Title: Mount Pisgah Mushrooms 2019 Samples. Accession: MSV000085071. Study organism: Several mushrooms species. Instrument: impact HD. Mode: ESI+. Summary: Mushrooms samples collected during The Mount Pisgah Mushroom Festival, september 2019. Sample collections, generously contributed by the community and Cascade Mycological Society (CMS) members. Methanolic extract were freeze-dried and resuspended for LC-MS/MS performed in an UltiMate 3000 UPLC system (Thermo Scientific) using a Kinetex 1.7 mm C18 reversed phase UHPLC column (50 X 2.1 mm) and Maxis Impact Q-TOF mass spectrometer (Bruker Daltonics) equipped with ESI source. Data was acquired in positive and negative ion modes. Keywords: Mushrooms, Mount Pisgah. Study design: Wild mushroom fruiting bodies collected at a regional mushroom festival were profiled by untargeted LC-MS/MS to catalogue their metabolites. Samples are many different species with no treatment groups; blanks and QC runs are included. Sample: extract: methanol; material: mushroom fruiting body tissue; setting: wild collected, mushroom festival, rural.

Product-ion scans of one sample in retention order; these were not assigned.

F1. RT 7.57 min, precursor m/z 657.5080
strong (>30%): 655.4927 657.5076
medium (5-30%): 319.2137 375.2416
weak (<5%): 301.2019 320.2186 337.2671 339.2808 376.2475

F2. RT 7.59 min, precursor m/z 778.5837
strong (>30%): 718.5974 778.5842
medium (5-30%): 184.0547 573.4858 677.4904 719.6021 720.6085 757.5703
weak (<5%): 176.0487 655.4908

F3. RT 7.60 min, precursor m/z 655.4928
strong (>30%): 655.4923
medium (5-30%): 317.1963 319.2159 373.2267 375.2435
weak (<5%): 277.2042 313.2606 339.2839 589.4800 653.4260

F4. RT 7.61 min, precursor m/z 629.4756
strong (>30%): 629.4756
medium (5-30%): 317.1987 373.2274
weak (<5%): 179.1232 277.2033 313.2611 318.2020 339.2820 351.2401 374.2345

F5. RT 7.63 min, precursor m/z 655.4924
strong (>30%): 655.4913
medium (5-30%): 317.1987 373.2289
weak (<5%): 277.2023 288.2198 318.2026 319.2132 339.2828 374.2322 375.2429

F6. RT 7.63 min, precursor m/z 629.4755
strong (>30%): 629.4755
medium (5-30%): 317.1985 373.2252
weak (<5%): 135.0933 179.1247 277.2015 313.2647 318.2024 339.2821 615.5040

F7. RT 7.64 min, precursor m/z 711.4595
strong (>30%): 595.4714 611.4650 612.4688 709.4437
medium (5-30%): 277.2036 573.4896 574.4917 596.4734 615.4970 693.4514

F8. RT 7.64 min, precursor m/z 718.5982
strong (>30%): 718.5966
medium (5-30%): 277.2030 599.4997 655.4885 656.4830 657.5095
weak (<5%): 601.5314 617.5114 618.5067 621.4727

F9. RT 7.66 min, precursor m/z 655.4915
strong (>30%): 655.4910
medium (5-30%): 317.1987 373.2274
weak (<5%): 277.2051 288.2195 318.2027 319.2152 339.2788 374.2307 589.4945

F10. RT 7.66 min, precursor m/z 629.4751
strong (>30%): 629.4752
medium (5-30%): 313.2656 317.1982 373.2268
weak (<5%): 151.0916 252.1101 277.2038 318.2046 339.2776 374.2304

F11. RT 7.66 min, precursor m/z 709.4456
strong (>30%): 595.4677 611.4652 612.4671
medium (5-30%): 120.9416 573.4864 596.4745 613.4802 693.4467 694.4521 709.4425

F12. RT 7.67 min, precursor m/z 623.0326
strong (>30%): 540.0030 623.0325
medium (5-30%): 351.9510 393.9625 413.9733 415.9651 455.9809 475.9895 477.9836 558.0166

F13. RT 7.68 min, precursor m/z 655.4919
strong (>30%): 655.4924
medium (5-30%): 317.1989 373.2271
weak (<5%): 277.2010 318.1998 319.2131 339.2835 340.2812 374.2297 588.4938

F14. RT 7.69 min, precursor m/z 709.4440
strong (>30%): 611.4653 612.4687 709.4419
medium (5-30%): 277.2022 595.4687 596.4659 613.4747 615.4979 629.4749 693.4482

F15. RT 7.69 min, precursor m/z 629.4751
strong (>30%): 629.4760
medium (5-30%): 151.0911 277.2023 317.2001 318.2004 373.2281 615.4963
weak (<5%): 313.2601 339.2782 627.4622

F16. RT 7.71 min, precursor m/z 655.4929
strong (>30%): 655.4921
medium (5-30%): 317.1980 318.2011 319.2167 373.2275
weak (<5%): 337.2671 339.2781 374.2321 653.4155 653.4754

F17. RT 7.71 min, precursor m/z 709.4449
strong (>30%): 611.4645 612.4683 709.4435
medium (5-30%): 495.2617 551.3262 573.4833 595.4696 607.3907 613.4717 693.4458

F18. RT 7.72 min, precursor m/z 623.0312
strong (>30%): 477.9831 540.0047 623.0327
medium (5-30%): 351.9532 393.9673 413.9666 415.9669 475.9869 541.0098 558.0133

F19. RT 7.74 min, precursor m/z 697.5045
strong (>30%): 697.5028
medium (5-30%): 282.2681 300.2828 329.1988 361.2266 660.5915 665.4795 678.6080 679.6033
weak (<5%): 264.2538

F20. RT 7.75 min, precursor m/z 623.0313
strong (>30%): 540.0029 623.0325
medium (5-30%): 331.9445 393.9622 413.9668 415.9669 455.9819 475.9881 477.9860 558.0192

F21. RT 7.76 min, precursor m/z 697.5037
strong (>30%): 697.5043
medium (5-30%): 329.1990 330.2027 337.2647 361.2279 417.2545 678.6038
weak (<5%): 282.2674 351.3198 599.5053

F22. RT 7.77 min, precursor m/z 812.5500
strong (>30%): 599.5039 600.5054 809.5956
medium (5-30%): 95.0589 116.0454 263.2232 601.5087 810.5986
weak (<5%): 529.3527 637.4855

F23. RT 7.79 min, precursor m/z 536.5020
strong (>30%): 262.2394 264.2548
medium (5-30%): 250.2406 252.2549 263.2429 265.2582 280.2502 282.2669
weak (<5%): 281.2814 283.2693

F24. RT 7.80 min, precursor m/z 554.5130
strong (>30%): 264.2556
medium (5-30%): 252.2553 253.2580 265.2582 282.2662 518.4905 551.3516
weak (<5%): 266.2614 283.2719 506.4889

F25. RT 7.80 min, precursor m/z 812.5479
strong (>30%): 599.5036 600.5084 809.5939 810.5978
medium (5-30%): 116.0474 263.2249 513.3456 529.3503 576.4930 601.5123

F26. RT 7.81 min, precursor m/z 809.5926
strong (>30%): 599.5018 600.5078 809.5947
medium (5-30%): 116.0457 263.2228 529.3480 576.4918 601.5075 637.4811 807.5820

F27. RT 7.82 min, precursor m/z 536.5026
strong (>30%): 262.2394
medium (5-30%): 250.2377 263.2431 264.2548 280.2513 282.2673
weak (<5%): 121.0764 256.2467 281.2540

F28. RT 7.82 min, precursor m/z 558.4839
strong (>30%): 558.4844
medium (5-30%): 182.0254 264.2544 265.2599 283.2697
weak (<5%): 138.0312 267.1058 282.2663 519.4995 538.5253

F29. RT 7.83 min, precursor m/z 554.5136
strong (>30%): 252.2537 264.2548 551.3506 552.3546
medium (5-30%): 123.0170 184.9629 265.2581 282.2667 313.1704 551.6369

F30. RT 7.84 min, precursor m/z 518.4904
strong (>30%): 262.2405
medium (5-30%): 133.9960 162.0297 184.9606 263.2437 280.2477 281.2516 459.3556 515.3583 515.4133

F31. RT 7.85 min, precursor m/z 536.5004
strong (>30%): 262.2400
medium (5-30%): 94.0382 250.2346 263.2440 264.2519 280.2526 281.2832 282.2675 336.7886 381.7910

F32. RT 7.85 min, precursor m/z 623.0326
strong (>30%): 477.9870 540.0037 623.0321
medium (5-30%): 351.9524 393.9606 413.9695 455.9815 475.9935 541.0076 558.0120

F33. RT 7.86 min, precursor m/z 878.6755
strong (>30%): 876.6583 878.6732
medium (5-30%): 575.5005 576.5045 875.6564
weak (<5%): 204.0685 577.5076 709.4415 710.4412 874.6318

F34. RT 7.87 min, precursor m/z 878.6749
strong (>30%): 876.6579 878.6719
medium (5-30%): 575.5016 576.5059 875.6484
weak (<5%): 577.5056 611.4631 612.4662 709.4451 874.6414

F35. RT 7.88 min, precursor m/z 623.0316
strong (>30%): 477.9867 540.0042 558.0175 623.0302
medium (5-30%): 331.9443 393.9653 413.9746 415.9714 455.9831 475.9884

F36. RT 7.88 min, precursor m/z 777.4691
strong (>30%): 184.0538 647.4651 648.4673 745.4432
medium (5-30%): 289.2051 625.4840 626.4888 649.4745 746.4452 774.5911

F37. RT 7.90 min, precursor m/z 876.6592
strong (>30%): 876.6593
medium (5-30%): 575.5029
weak (<5%): 283.0060 576.5027 611.4619 709.4391 818.6168 819.6202 855.4986 874.6510

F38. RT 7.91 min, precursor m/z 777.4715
strong (>30%): 184.0536 647.4641 648.4698 745.4431
medium (5-30%): 289.2065 345.2335 625.4868 626.4895 649.4698 746.4465

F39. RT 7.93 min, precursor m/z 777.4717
strong (>30%): 184.0537 647.4661 648.4652 745.4424
medium (5-30%): 120.9406 289.2066 345.2333 625.4841 626.4849 746.4479

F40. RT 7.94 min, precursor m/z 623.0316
strong (>30%): 540.0043 623.0320
medium (5-30%): 242.0480 331.9458 393.9607 415.9682 455.9829 475.9955 477.9862 558.0161

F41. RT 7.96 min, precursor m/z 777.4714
strong (>30%): 184.0539 647.4645 648.4669 745.4460
medium (5-30%): 120.9404 289.2063 345.2326 625.4780 649.4739 746.4479

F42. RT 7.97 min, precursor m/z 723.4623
strong (>30%): 289.2052 345.2330 625.4812 685.4323 720.6148 721.6180
medium (5-30%): 165.1068 191.1244 290.2071 626.4883

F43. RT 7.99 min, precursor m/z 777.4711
strong (>30%): 184.0538 647.4656 648.4694 745.4398
medium (5-30%): 289.2048 345.2302 625.4774 626.4922 637.4797 746.4435

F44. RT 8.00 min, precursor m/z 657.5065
strong (>30%): 657.5072
weak (<5%): 123.0554 317.1971 319.2130 373.2252 375.2385 654.4818 655.4062 655.4926 655.5651

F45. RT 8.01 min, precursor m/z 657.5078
strong (>30%): 657.5082
medium (5-30%): 317.1948 373.2278 374.2273 655.4967 655.5469
weak (<5%): 341.1899 341.2962 487.3086 655.3621

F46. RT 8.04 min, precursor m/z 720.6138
strong (>30%): 720.6119
medium (5-30%): 289.2037 345.2365 625.4828
weak (<5%): 165.1089 461.2269 599.5057 621.4863 657.5106 718.5662

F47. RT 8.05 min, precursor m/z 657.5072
strong (>30%): 657.5074
medium (5-30%): 317.1967 373.2276
weak (<5%): 218.0692 223.0726 318.2038 374.2339 654.4979 655.3716 655.5001

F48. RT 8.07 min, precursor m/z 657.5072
strong (>30%): 657.5085
medium (5-30%): 317.1961 373.2258 655.5007
weak (<5%): 71.0566 339.1788 374.2306 654.4202 654.4774 655.3491

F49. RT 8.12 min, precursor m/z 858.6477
strong (>30%): 858.6469
weak (<5%): 123.0151 188.0743 195.0812 496.3159 519.2106 575.5080 821.4232 822.4437 856.5065

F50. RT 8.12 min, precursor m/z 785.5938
strong (>30%): 785.5948
medium (5-30%): 529.3461 613.4827 783.5828
weak (<5%): 105.0416 437.1886 530.3577 560.5021 782.5123 782.5544

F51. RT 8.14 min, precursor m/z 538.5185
strong (>30%): 264.2553
medium (5-30%): 252.2536 265.2598 282.2676 283.2697
weak (<5%): 253.2583 256.2507 520.5068

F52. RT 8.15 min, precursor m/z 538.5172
strong (>30%): 264.2549
medium (5-30%): 252.2548 265.2584 282.2673
weak (<5%): 253.2558 256.2484 283.2676 520.5046

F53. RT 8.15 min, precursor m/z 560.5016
strong (>30%): 560.5008
medium (5-30%): 182.0238
weak (<5%): 162.0307 184.8739 184.9640 341.1923 357.2003 557.3132 557.4419 557.4947

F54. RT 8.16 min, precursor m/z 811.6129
strong (>30%): 811.6097
medium (5-30%): 262.2412 529.3506 560.5033 599.5151 612.5756 639.4943 640.5014 809.5895
weak (<5%): 515.3672

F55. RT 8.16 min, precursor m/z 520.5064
strong (>30%): 264.2558
medium (5-30%): 184.9616 252.2549 265.2592 282.2670 517.3710 518.3680
weak (<5%): 95.0572 256.2577 520.5027

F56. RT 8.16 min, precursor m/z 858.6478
strong (>30%): 858.6454
medium (5-30%): 164.0705 242.9252 276.2650 639.4969 795.5378 821.4264 855.6388 856.4726 856.6404

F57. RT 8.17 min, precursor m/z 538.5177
strong (>30%): 264.2549
medium (5-30%): 252.2560 265.2595 282.2673
weak (<5%): 256.2480 283.2719 299.2986 520.5068

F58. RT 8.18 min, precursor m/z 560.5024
strong (>30%): 560.5040
medium (5-30%): 175.0387 176.0452 557.4242 558.4392
weak (<5%): 122.0702 162.0279 182.0240 282.2645 335.2138

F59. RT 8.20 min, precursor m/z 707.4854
strong (>30%): 639.4976 640.5004
medium (5-30%): 495.2666 551.3275 552.3285 607.3871 611.4668 612.4671 641.5005 663.4580

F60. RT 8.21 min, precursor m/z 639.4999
strong (>30%): 639.4984
medium (5-30%): 176.0460 184.9629 637.5006
weak (<5%): 193.0651 224.1136
